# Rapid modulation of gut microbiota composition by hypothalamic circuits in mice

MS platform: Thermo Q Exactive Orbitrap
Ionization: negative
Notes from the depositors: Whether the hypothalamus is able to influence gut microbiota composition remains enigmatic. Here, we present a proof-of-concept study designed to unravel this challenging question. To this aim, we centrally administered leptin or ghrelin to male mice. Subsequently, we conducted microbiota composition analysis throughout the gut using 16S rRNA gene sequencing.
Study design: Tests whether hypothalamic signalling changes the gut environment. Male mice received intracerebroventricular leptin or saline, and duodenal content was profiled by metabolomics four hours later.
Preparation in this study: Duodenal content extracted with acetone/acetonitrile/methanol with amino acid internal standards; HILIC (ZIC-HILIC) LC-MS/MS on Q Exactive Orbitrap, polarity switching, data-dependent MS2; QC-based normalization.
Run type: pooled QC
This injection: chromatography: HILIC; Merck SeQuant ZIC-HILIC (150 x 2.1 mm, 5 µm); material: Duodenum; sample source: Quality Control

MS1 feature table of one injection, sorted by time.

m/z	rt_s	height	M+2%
145.052	626	1.3e5	-
84.952	626	1.3e5	-
381.164	626	1.2e5	-
329.183	626	1.1e5	-
187.098	626	1.1e5	-
126.032	626	8.5e4	-
416.215	626	6.0e4	-
135.046	626	5.8e4	-
127.005	626	4.6e4	-
209.935	626	4.2e4	-
189.041	626	3.9e4	-
249.922	626	3.8e4	-
246.927	626	3.5e4	-
451.270	626	3.2e4	-
120.014	629	3.5e5	-
219.015	629	2.7e5	-
146.047	629	2.0e5	-
351.153	629	1.3e5	-
154.016	629	1.2e5	-
172.099	629	1.2e5	-
182.998	629	1.2e5	-
125.000	629	1.1e5	-
178.052	629	9.7e4	-
373.173	629	9.1e4	-
122.026	629	8.9e4	-
190.055	629	8.2e4	-
196.075	629	7.8e4	-
218.104	629	7.1e4	-
192.067	629	7.0e4	-
157.038	629	6.5e4	-
428.215	629	5.7e4	-
417.199	629	5.2e4	-
150.041	629	4.9e4	-
225.068	629	4.5e4	-
156.006	629	4.1e4	-
115.016	629	3.6e4	-
190.019	632	5.5e5	-
209.067	632	4.8e5	-
151.027	632	4.6e5	-
146.083	632	3.1e5	-
112.042	632	2.2e5	-
154.059	632	2.2e5	-
144.925	632	1.7e5	-
80.966	632	1.3e5	-
182.983	632	1.3e5	-
207.995	632	1.1e5	-
614.317	632	9.7e4	-
222.027	632	9.6e4	-
163.041	632	9.0e4	-
125.037	632	8.6e4	-
337.137	632	8.4e4	-
172.026	632	8.3e4	-
236.078	632	7.1e4	-
194.026	632	6.6e4	-
253.014	632	6.4e4	-
237.062	632	6.1e4	-
400.279	632	4.8e4	-
181.038	632	4.6e4	-
295.228	632	3.9e4	-
274.140	635	3.6e5	-
258.146	635	3.0e5	-
430.231	635	1.0e5	-
310.117	635	9.7e4	-
165.076	635	7.9e4	-
73.971	635	3.9e4	-
134.051	635	3.0e4	-
244.130	638	6.7e5	-
301.152	638	6.3e5	-
172.959	638	3.7e5	-
277.086	638	2.2e5	-
131.072	638	6.5e4	-
188.057	638	6.2e4	-
137.026	638	5.8e4	-
159.031	638	5.6e4	-
453.305	638	5.2e4	-
156.068	638	3.3e4	-
243.063	638	2.8e4	-
203.104	641	2.3e5	-
290.065	641	5.7e4	-
118.932	645	5.5e5	-
196.948	645	6.9e4	-
453.286	645	6.0e4	-
180.016	645	5.4e4	-
548.765	648	5.0e5	-
466.803	648	2.8e5	-
120.929	648	2.3e5	-
632.730	648	2.1e5	-
172.986	648	1.5e5	-
145.951	648	1.4e5	-
170.998	648	1.3e5	-
185.094	648	1.2e5	-
132.963	648	6.9e4	-
229.156	648	6.9e4	-
202.893	648	5.9e4	-
84.970	648	5.1e4	-
91.028	651	4.0e5	-
280.908	651	1.0e5	-
317.126	651	8.6e4	-
118.006	651	6.0e4	-
266.950	651	5.9e4	-
164.073	654	7.4e5	-
201.125	654	1.7e5	-
91.023	654	7.3e4	-
208.055	654	6.7e4	-
162.050	654	4.9e4	-
163.026	657	7.0e5	-
209.967	657	4.6e5	-
224.078	657	3.1e5	-
178.073	657	7.9e4	-
191.996	661	4.2e5	-
91.027	661	3.8e5	-
273.020	661	2.2e5	-
86.000	661	1.9e5	-
91.991	661	5.9e4	-
304.236	661	4.9e4	-
227.141	661	4.0e4	-
341.109	664	6.4e5	-
196.073	664	1.5e5	-
401.130	664	8.1e4	-
144.925	664	7.5e4	-
140.987	667	7.2e5	-
377.086	667	6.2e5	-
160.063	667	5.3e5	-
345.178	667	4.8e5	-
274.140	667	4.6e5	-
187.942	667	3.8e5	-
68.996	667	3.3e5	-
218.964	667	2.9e5	-
172.959	667	2.5e5	-
82.955	667	2.4e5	-
203.937	667	2.1e5	-
130.931	667	1.3e5	-
169.052	667	1.3e5	-
191.020	667	1.1e5	-
430.231	667	9.4e4	-
286.141	667	8.8e4	-
90.989	667	7.5e4	-
186.935	667	7.4e4	-
144.031	667	7.3e4	-
126.021	667	6.5e4	-
403.307	667	6.3e4	-
372.189	667	5.7e4	-
144.047	667	5.3e4	-
117.057	667	4.8e4	-
115.041	667	4.8e4	-
281.249	667	4.8e4	-
210.071	667	3.3e4	-
72.009	670	7.3e5	-
128.934	670	6.1e5	-
237.088	670	5.8e5	-
173.010	670	5.7e5	-
196.029	670	4.8e5	-
155.000	670	4.7e5	-
320.092	670	4.1e5	-
232.931	670	3.3e5	-
119.049	670	2.7e5	-
500.247	670	2.5e5	-
190.019	670	2.2e5	-
71.014	670	2.2e5	-
357.178	670	1.9e5	-
229.937	670	1.8e5	-
303.233	670	1.7e5	-
386.204	670	1.7e5	-
260.125	670	1.5e5	-
514.283	670	1.4e5	-
147.031	670	1.2e5	-
221.061	670	1.1e5	-
171.079	670	1.1e5	-
192.034	670	1.0e5	-
215.140	670	1.0e5	-
182.980	670	9.4e4	-
72.993	670	8.3e4	-
301.152	670	8.2e4	-
249.942	670	7.9e4	-
135.972	670	7.1e4	-
159.067	670	7.1e4	-
84.010	670	6.7e4	-
152.997	670	6.7e4	-
267.952	670	4.8e4	-
139.005	670	4.2e4	-
283.264	670	3.4e4	-
91.028	674	2.8e5	-
302.136	674	2.3e5	-
91.022	674	7.6e4	-
154.016	674	4.3e4	-
173.083	674	4.1e4	-
134.001	674	4.0e4	-
213.125	674	3.8e4	-
271.227	674	3.0e4	-
214.024	677	2.1e5	-
140.037	677	5.2e4	-
141.032	677	4.1e4	-
242.054	680	3.4e5	-
173.094	680	2.0e5	-
315.168	680	6.5e4	-
313.098	680	4.1e4	-
311.223	680	4.1e4	-
295.227	680	4.0e4	-
78.959	683	6.7e5	-
156.992	683	3.5e5	-
